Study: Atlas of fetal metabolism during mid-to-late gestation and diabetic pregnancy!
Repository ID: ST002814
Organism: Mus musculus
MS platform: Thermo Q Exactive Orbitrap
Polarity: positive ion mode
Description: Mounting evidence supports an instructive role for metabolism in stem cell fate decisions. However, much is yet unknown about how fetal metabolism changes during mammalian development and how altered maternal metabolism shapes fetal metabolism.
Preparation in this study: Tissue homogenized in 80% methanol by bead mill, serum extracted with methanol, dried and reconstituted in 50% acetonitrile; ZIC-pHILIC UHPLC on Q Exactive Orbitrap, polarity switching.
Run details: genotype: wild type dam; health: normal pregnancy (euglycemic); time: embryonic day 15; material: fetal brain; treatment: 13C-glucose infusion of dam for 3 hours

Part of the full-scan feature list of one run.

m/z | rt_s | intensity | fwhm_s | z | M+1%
244.0885 | 276 | 9.5e4 | 26 | - | -
122.0688 | 276 | 6.2e4 | 25 | - | -
261.1198 | 276 | 5.9e4 | 79 | - | -
176.0652 | 276 | 4.9e4 | 38 | - | -
83.0606 | 276 | 3.0e4 | 54 | - | -
85.0250 | 276 | 1.7e4 | 16 | - | -
206.1601 | 280 | 2.1e5 | 29 | - | -
134.1056 | 280 | 1.8e5 | 41 | - | -
187.1070 | 280 | 1.7e5 | 32 | - | -
132.1123 | 280 | 1.4e5 | 35 | - | -
132.0949 | 280 | 1.4e5 | 38 | - | -
204.1069 | 280 | 1.3e5 | 35 | - | -
133.1074 | 280 | 1.1e5 | 38 | - | -
132.0881 | 280 | 7.8e4 | 22 | - | -
100.1113 | 280 | 5.5e4 | 19 | - | -
121.0568 | 280 | 3.6e4 | 22 | - | -
444.2678 | 280 | 3.3e4 | 38 | - | -
121.0358 | 280 | 3.1e4 | 16 | - | -
121.1068 | 280 | 3.0e4 | 22 | - | -
90.0915 | 280 | 2.6e4 | 150 | - | -
366.2100 | 280 | 2.6e4 | 28 | - | -
147.0556 | 280 | 2.6e4 | 32 | - | -
204.0994 | 283 | 1.8e5 | 16 | - | -
130.0495 | 283 | 1.7e5 | 44 | - | -
206.1632 | 283 | 1.7e5 | 10 | - | -
133.0987 | 283 | 1.5e5 | 41 | - | -
204.1465 | 283 | 1.3e5 | 25 | - | -
145.0490 | 283 | 1.1e5 | 38 | - | -
202.1180 | 283 | 8.9e4 | 31 | - | -
204.1639 | 283 | 8.3e4 | 22 | - | -
102.0906 | 283 | 6.8e4 | 35 | - | -
132.1238 | 283 | 5.4e4 | 32 | - | -
312.1097 | 283 | 2.3e4 | 29 | - | -
211.0680 | 286 | 2.2e5 | 25 | - | -
193.0940 | 286 | 1.8e5 | 70 | 1 | 15
320.1800 | 286 | 1.7e5 | 22 | 1 | 20
204.1437 | 286 | 1.6e5 | 35 | - | -
204.0825 | 286 | 1.4e5 | 29 | - | -
204.1609 | 286 | 1.4e5 | 25 | - | -
150.0080 | 286 | 1.2e5 | 28 | - | -
286.0955 | 286 | 1.2e5 | 16 | - | -
132.1218 | 286 | 9.8e4 | 25 | - | -
186.1119 | 286 | 9.4e4 | 31 | - | -
132.0807 | 286 | 8.8e4 | 32 | - | -
423.1809 | 286 | 7.7e4 | 212 | - | -
150.0707 | 286 | 5.3e4 | 25 | - | -
214.1256 | 286 | 4.4e4 | 73 | - | -
179.0631 | 286 | 3.1e4 | 165 | - | -
191.1022 | 286 | 3.1e4 | 25 | - | -
184.0632 | 286 | 2.8e4 | 25 | - | -
150.0397 | 289 | 1.6e5 | 13 | - | -
118.0934 | 289 | 1.2e5 | 32 | - | -
217.1171 | 289 | 9.6e4 | 38 | - | -
321.2002 | 289 | 8.5e4 | 19 | - | -
209.0677 | 289 | 7.4e4 | 64 | - | -
445.1623 | 289 | 6.5e4 | 38 | - | -
194.0215 | 289 | 6.0e4 | 19 | - | -
172.0596 | 289 | 4.7e4 | 31 | - | -
150.0450 | 289 | 4.4e4 | 25 | - | -
280.1376 | 289 | 4.2e4 | 34 | - | -
193.1540 | 289 | 3.6e4 | 19 | - | -
227.0416 | 289 | 3.6e4 | 19 | - | -
392.1461 | 289 | 2.8e4 | 28 | - | -
86.1052 | 289 | 1.7e4 | 32 | - | -
291.0686 | 292 | 1.3e5 | 19 | - | -
338.1364 | 292 | 8.5e4 | 19 | - | -
388.1879 | 292 | 8.1e4 | 31 | - | -
307.0423 | 292 | 5.6e4 | 19 | - | -
172.0395 | 292 | 5.1e4 | 16 | - | -
418.1365 | 292 | 4.8e4 | 19 | - | -
170.0416 | 292 | 3.8e4 | 16 | - | -
171.1081 | 292 | 2.7e4 | 38 | - | -
118.0778 | 296 | 1.7e5 | 22 | - | -
204.0471 | 296 | 1.4e5 | 16 | - | -
235.1641 | 296 | 1.4e5 | 28 | - | -
150.0099 | 296 | 1.4e5 | 19 | - | -
176.1387 | 296 | 6.9e4 | 31 | - | -
354.1463 | 296 | 5.7e4 | 19 | - | -
227.0629 | 296 | 5.6e4 | 25 | - | -
102.0550 | 296 | 5.5e4 | 28 | - | -
207.1022 | 296 | 4.3e4 | 12 | - | -
400.1802 | 296 | 3.0e4 | 19 | - | -
243.0519 | 299 | 1.7e5 | 19 | - | -
150.0520 | 299 | 1.5e5 | 25 | - | -
136.0421 | 299 | 7.9e4 | 28 | - | -
375.2008 | 299 | 6.9e4 | 22 | - | -
150.0321 | 299 | 6.1e4 | 22 | - | -
150.0825 | 299 | 5.6e4 | 28 | - | -
252.1614 | 299 | 5.3e4 | 31 | - | -
193.1329 | 299 | 2.2e4 | 53 | - | -
118.1035 | 302 | 2.0e5 | 28 | - | -
119.0159 | 302 | 1.0e5 | 25 | - | -
212.0818 | 302 | 1.0e5 | 47 | - | -
150.1076 | 302 | 9.5e4 | 15 | - | -
132.1429 | 302 | 8.4e4 | 12 | - | -
153.0568 | 302 | 7.8e4 | 28 | - | -
205.0648 | 302 | 7.3e4 | 25 | - | -
205.0861 | 302 | 7.1e4 | 31 | - | -
176.1275 | 302 | 6.3e4 | 34 | - | -
205.1059 | 302 | 5.0e4 | 35 | - | -
